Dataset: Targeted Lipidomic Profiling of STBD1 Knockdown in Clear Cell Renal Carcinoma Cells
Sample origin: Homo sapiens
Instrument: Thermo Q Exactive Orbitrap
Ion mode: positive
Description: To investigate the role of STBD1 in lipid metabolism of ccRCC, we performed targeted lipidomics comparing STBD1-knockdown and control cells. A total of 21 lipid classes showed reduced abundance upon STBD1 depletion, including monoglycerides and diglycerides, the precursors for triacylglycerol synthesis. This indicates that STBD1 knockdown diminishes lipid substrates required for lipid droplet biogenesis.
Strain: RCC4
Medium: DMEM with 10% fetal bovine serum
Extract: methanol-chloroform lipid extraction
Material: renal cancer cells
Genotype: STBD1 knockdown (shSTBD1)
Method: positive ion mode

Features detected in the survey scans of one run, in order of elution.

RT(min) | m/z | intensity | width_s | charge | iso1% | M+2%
11.51 | 480.3088 | 1.1e5 | 8 | - | - | -
11.51 | 801.6862 | 1.0e5 | 11 | - | - | -
11.51 | 462.2982 | 8.5e4 | 8 | - | - | -
11.51 | 918.6950 | 7.7e4 | 18 | 1 | 57 | -
11.51 | 831.6945 | 7.6e4 | 11 | - | - | -
11.51 | 910.5141 | 6.6e4 | 13 | 1 | 49 | -
11.51 | 832.4974 | 6.4e4 | 10 | - | - | -
11.51 | 830.6033 | 5.9e4 | 11 | 1 | 72 | -
11.51 | 1460.1413 | 5.8e4 | 6 | 1 | 121 | -
11.51 | 1482.1253 | 5.7e4 | 6 | - | - | -
11.51 | 1053.6792 | 5.2e4 | 6 | - | - | -
11.51 | 836.5093 | 4.8e4 | 8 | - | - | -
11.51 | 978.5006 | 4.3e4 | 8 | - | - | -
11.51 | 632.5980 | 3.8e4 | 7 | - | - | -
11.51 | 900.4855 | 3.6e4 | 11 | - | - | -
11.51 | 363.3102 | 2.6e4 | 16 | - | - | -
11.51 | 243.1590 | 2.6e4 | 24 | - | - | -
11.51 | 815.8197 | 2.6e4 | 29 | - | - | -
11.54 | 677.5699 | 3.7e5 | 10 | 1 | 49 | -
11.54 | 928.7090 | 2.0e5 | 8 | - | - | -
11.54 | 822.6352 | 1.4e5 | 24 | - | - | -
11.54 | 780.5902 | 1.2e5 | 10 | - | - | -
11.54 | 1026.6581 | 3.8e4 | 6 | - | - | -
11.54 | 730.5074 | 3.8e4 | 8 | - | - | -
11.57 | 719.5582 | 2.5e5 | 6 | 1 | 48 | -
11.57 | 625.5172 | 1.6e5 | 6 | 1 | 44 | -
11.57 | 604.6031 | 1.5e5 | 6 | 1 | 35 | -
11.57 | 714.6043 | 1.0e5 | 8 | - | - | -
11.57 | 623.6444 | 4.4e4 | 11 | - | - | -
11.57 | 637.5776 | 4.2e4 | 6 | - | - | -
11.57 | 258.2791 | 2.6e4 | 34 | - | - | -
11.59 | 651.5325 | 6.2e5 | 6 | 1 | 45 | -
11.59 | 1160.0041 | 6.0e5 | 6 | 1 | 93 | 31
11.59 | 800.6526 | 3.7e5 | 26 | 1 | 53 | 11
11.59 | 1158.7861 | 2.9e5 | 8 | 1 | 68 | 29
11.59 | 659.4839 | 2.2e5 | 8 | 1 | 51 | -
11.59 | 551.5038 | 1.5e5 | 8 | 1 | 38 | -
11.59 | 629.5506 | 1.2e5 | 6 | - | - | -
11.59 | 563.6243 | 1.1e5 | 6 | - | - | -
11.59 | 649.4551 | 6.0e4 | 6 | - | - | -
11.59 | 663.6763 | 4.3e4 | 32 | 1 | 59 | -
11.59 | 703.5777 | 3.1e4 | 24 | - | - | -
11.59 | 576.4186 | 3.0e4 | 50 | - | - | -
11.62 | 706.5748 | 5.5e5 | 10 | 1 | 45 | 12
11.62 | 607.4705 | 2.9e5 | 8 | 1 | 55 | -
11.62 | 1136.8044 | 2.9e5 | 8 | 1 | 74 | -
11.62 | 728.5572 | 1.6e5 | 8 | 1 | 50 | -
11.62 | 650.6453 | 9.3e4 | 6 | - | - | -
11.62 | 586.5414 | 6.6e4 | 6 | - | - | -
11.62 | 653.4664 | 4.3e4 | 6 | - | - | -
11.62 | 961.6133 | 4.2e4 | 13 | - | - | -
11.62 | 565.5559 | 3.8e4 | 6 | - | - | -
11.62 | 438.1974 | 3.1e4 | 50 | - | - | -
11.62 | 264.1957 | 3.0e4 | 30 | - | - | -
11.62 | 540.5359 | 2.6e4 | 6 | - | - | -
11.64 | 1186.0195 | 3.9e5 | 6 | 1 | 82 | -
11.64 | 903.6546 | 2.0e5 | 11 | 1 | 48 | 14
11.64 | 758.6047 | 1.1e5 | 24 | 1 | 45 | -
11.64 | 893.6255 | 9.0e4 | 13 | - | - | -
11.64 | 971.6421 | 5.6e4 | 18 | - | - | -
11.64 | 895.6257 | 3.7e4 | 13 | - | - | -
11.64 | 377.3263 | 3.5e4 | 51 | - | - | -
11.64 | 852.6425 | 3.4e4 | 13 | - | - | -
11.64 | 655.5268 | 3.2e4 | 8 | - | - | -
11.64 | 920.6435 | 3.1e4 | 10 | - | - | -
11.64 | 512.5042 | 2.9e4 | 16 | - | - | -
11.64 | 227.2003 | 2.7e4 | 21 | - | - | -
11.64 | 239.2004 | 2.4e4 | 19 | - | - | -
11.67 | 313.2736 | 2.2e5 | 14 | 1 | 22 | -
11.67 | 1110.7882 | 1.2e5 | 8 | 1 | 63 | -
11.67 | 1132.7706 | 1.1e5 | 6 | - | - | -
11.67 | 778.5733 | 9.8e4 | 21 | 1 | 47 | -
11.67 | 679.4825 | 5.4e4 | 6 | - | - | -
11.67 | 661.5190 | 4.1e4 | 6 | - | - | -
11.67 | 424.8970 | 3.5e4 | 18 | - | - | -
11.67 | 897.6359 | 3.4e4 | 6 | - | - | -
11.67 | 747.4709 | 3.4e4 | 6 | - | - | -
11.67 | 536.1659 | 3.2e4 | 48 | - | - | -
11.67 | 1039.6304 | 2.8e4 | 13 | - | - | -
11.67 | 251.1641 | 2.4e4 | 45 | - | - | -
11.67 | 429.4055 | 2.4e4 | 24 | - | - | -
11.70 | 633.4860 | 6.3e5 | 8 | 1 | 45 | 12
11.70 | 809.6518 | 5.4e5 | 10 | 1 | 50 | 15
11.70 | 754.5722 | 4.8e5 | 10 | 1 | 48 | -
11.70 | 662.5720 | 4.1e5 | 6 | 1 | 41 | -
11.70 | 1212.0357 | 3.7e5 | 6 | 1 | 72 | 27
11.70 | 612.5567 | 2.7e5 | 8 | 1 | 36 | -
11.70 | 651.5545 | 2.5e5 | 6 | 1 | 33 | -
11.70 | 812.6160 | 2.2e5 | 13 | 1 | 58 | -
11.70 | 685.4996 | 2.0e5 | 8 | - | - | -
11.70 | 776.5547 | 2.0e5 | 11 | 1 | 44 | -
11.70 | 693.5655 | 1.8e5 | 11 | - | - | -
11.70 | 683.5016 | 1.7e5 | 6 | 1 | 47 | -
11.70 | 341.3050 | 1.4e5 | 11 | - | - | -
11.70 | 717.6824 | 1.3e5 | 8 | - | - | -
11.70 | 846.6234 | 1.2e5 | 14 | 1 | 59 | -
11.70 | 633.6123 | 9.0e4 | 6 | - | - | -
11.70 | 591.5707 | 8.6e4 | 10 | - | - | -
11.70 | 877.6398 | 8.2e4 | 10 | 1 | 62 | -
11.70 | 675.4707 | 8.1e4 | 8 | - | - | -
11.70 | 577.5200 | 7.6e4 | 10 | - | - | -
11.70 | 717.6499 | 6.2e4 | 8 | - | - | -
11.70 | 844.5398 | 6.0e4 | 11 | 1 | 52 | -
11.70 | 716.7336 | 5.3e4 | 11 | - | - | -
11.70 | 649.5382 | 3.2e4 | 13 | - | - | -
11.70 | 280.2352 | 3.0e4 | 19 | - | - | -
11.72 | 693.5426 | 4.1e5 | 8 | 1 | 51 | 14
11.72 | 625.6414 | 3.4e5 | 6 | 1 | 42 | -
11.72 | 339.2894 | 1.9e5 | 11 | 1 | 23 | -
11.72 | 688.5867 | 1.9e5 | 6 | 1 | 51 | -
11.72 | 1238.0517 | 1.4e5 | 8 | 1 | 96 | -
11.72 | 762.6376 | 9.2e4 | 27 | 1 | 60 | -
11.72 | 337.8496 | 5.9e4 | 8 | 2 | 44 | -
11.72 | 649.6612 | 5.6e4 | 8 | - | - | -
11.72 | 743.7510 | 5.3e4 | 6 | - | - | -
11.72 | 880.6022 | 4.6e4 | 13 | - | - | -
11.72 | 868.6067 | 4.3e4 | 14 | 1 | 52 | -
11.72 | 912.5297 | 4.0e4 | 13 | - | - | -
11.72 | 262.1801 | 3.1e4 | 53 | - | - | -
11.72 | 380.3371 | 2.8e4 | 36 | - | - | -
11.75 | 838.6303 | 4.1e5 | 16 | 1 | 54 | 18
11.75 | 739.7166 | 3.7e5 | 10 | 1 | 49 | 13
11.75 | 638.5727 | 2.6e5 | 10 | 1 | 52 | -
11.75 | 864.6459 | 2.3e5 | 18 | 1 | 57 | -
11.75 | 906.6179 | 9.6e4 | 13 | 1 | 41 | -
11.75 | 711.5163 | 6.5e4 | 8 | - | - | -
11.75 | 603.5355 | 5.0e4 | 13 | 1 | 45 | -
11.75 | 1456.4427 | 4.8e4 | 8 | - | - | -
11.75 | 368.3761 | 3.6e4 | 6 | - | - | -
11.75 | 215.1278 | 3.4e4 | 329 | - | - | -
11.75 | 420.8850 | 3.1e4 | 14 | - | - | -
11.78 | 659.5017 | 4.8e5 | 9 | 1 | 41 | -
11.78 | 677.5701 | 1.2e5 | 8 | - | - | -
11.78 | 892.6800 | 1.0e5 | 14 | 1 | 52 | -
11.78 | 552.5722 | 7.4e4 | 6 | - | - | -
11.78 | 278.8931 | 3.7e4 | 21 | - | - | -
11.78 | 896.5875 | 3.2e4 | 14 | - | - | -
11.78 | 241.1433 | 2.8e4 | 30 | - | - | -
11.78 | 923.6076 | 2.6e4 | 14 | - | - | -
11.80 | 820.6632 | 3.2e5 | 8 | 1 | 51 | 13
11.80 | 798.6820 | 1.1e5 | 6 | - | - | -
11.80 | 771.6381 | 9.8e4 | 8 | - | - | -
11.80 | 1122.7892 | 8.8e4 | 6 | 1 | 51 | -
11.80 | 601.5177 | 5.6e4 | 6 | - | - | -
11.83 | 550.6293 | 4.4e5 | 6 | 1 | 44 | -
11.83 | 932.6338 | 5.9e4 | 13 | 1 | 48 | -
11.83 | 794.6440 | 4.9e4 | 30 | - | - | -
11.83 | 362.9264 | 3.7e4 | 19 | - | - | -
11.83 | 352.8976 | 2.7e4 | 16 | - | - | -
11.83 | 239.2248 | 2.5e4 | 8 | - | - | -
11.86 | 637.6614 | 2.4e5 | 8 | - | - | -
11.88 | 974.7514 | 6.8e5 | 6 | 1 | 57 | 20
11.88 | 996.7332 | 6.2e5 | 6 | 1 | 62 | 20
11.88 | 650.6447 | 2.2e5 | 6 | 1 | 37 | -
11.88 | 656.5957 | 9.6e4 | 6 | - | - | -
11.88 | 634.6136 | 8.3e4 | 11 | - | - | -
11.88 | 633.6667 | 7.4e4 | 6 | 1 | 38 | -
11.91 | 602.5878 | 3.9e5 | 6 | 1 | 44 | -
11.91 | 651.5544 | 3.0e5 | 6 | 1 | 49 | -
11.91 | 620.5982 | 3.0e5 | 6 | 1 | 43 | -
11.91 | 970.7178 | 2.9e5 | 8 | 1 | 50 | -
11.91 | 578.5878 | 1.3e5 | 8 | - | - | -
11.91 | 826.6667 | 6.4e4 | 40 | 1 | 53 | -
11.91 | 698.2556 | 4.9e4 | 10 | - | - | -
11.91 | 699.2561 | 4.7e4 | 6 | - | - | -
11.91 | 659.6025 | 4.6e4 | 13 | - | - | -
11.91 | 637.6259 | 4.6e4 | 10 | - | - | -
11.91 | 275.2774 | 3.4e4 | 77 | - | - | -
11.91 | 328.2566 | 3.1e4 | 61 | - | - | -
11.94 | 648.6295 | 6.9e5 | 6 | 1 | 51 | -
11.94 | 594.5825 | 6.1e5 | 6 | 1 | 36 | -
11.94 | 948.7354 | 3.9e5 | 8 | 1 | 65 | -
11.94 | 854.7199 | 3.4e5 | 6 | 1 | 48 | -
11.94 | 868.6800 | 2.7e5 | 15 | 1 | 61 | 16
11.94 | 900.6510 | 2.6e5 | 8 | 1 | 53 | -
11.94 | 890.6227 | 1.7e5 | 6 | 1 | 53 | 43
11.94 | 748.5849 | 1.4e5 | 8 | 1 | 47 | -
11.94 | 624.6295 | 1.4e5 | 6 | - | - | -
11.94 | 638.6194 | 1.2e5 | 6 | - | - | -
11.94 | 911.8022 | 1.1e5 | 6 | 1 | 79 | -
11.94 | 894.6321 | 1.0e5 | 8 | 1 | 38 | -
11.94 | 293.2109 | 5.1e4 | 88 | - | - | -
11.94 | 845.6729 | 5.0e4 | 24 | - | - | -
11.94 | 264.2684 | 4.8e4 | 6 | - | - | -
11.94 | 867.6580 | 4.8e4 | 11 | - | - | -
11.94 | 681.6873 | 4.1e4 | 6 | - | - | -
11.94 | 859.8093 | 3.2e4 | 48 | - | - | -
11.94 | 722.5289 | 3.1e4 | 19 | - | - | -
11.97 | 1616.3243 | 6.1e5 | 6 | 1 | 96 | -
11.97 | 466.4983 | 9.1e4 | 6 | - | - | -
11.97 | 727.5854 | 8.9e4 | 6 | - | - | -
11.97 | 890.6617 | 5.3e4 | 15 | 1 | 52 | -
11.97 | 358.3681 | 2.6e4 | 35 | - | - | -
11.99 | 822.6257 | 5.1e5 | 7 | 1 | 36 | 25
11.99 | 604.6034 | 4.6e5 | 7 | 1 | 48 | -
11.99 | 677.5697 | 3.5e5 | 8 | 1 | 46 | 7
11.99 | 622.6136 | 3.2e5 | 7 | - | - | -
11.99 | 796.5829 | 1.7e5 | 13 | 1 | 52 | -
11.99 | 874.6353 | 1.5e5 | 7 | 1 | 49 | -
11.99 | 744.5911 | 1.3e5 | 13 | 1 | 43 | -
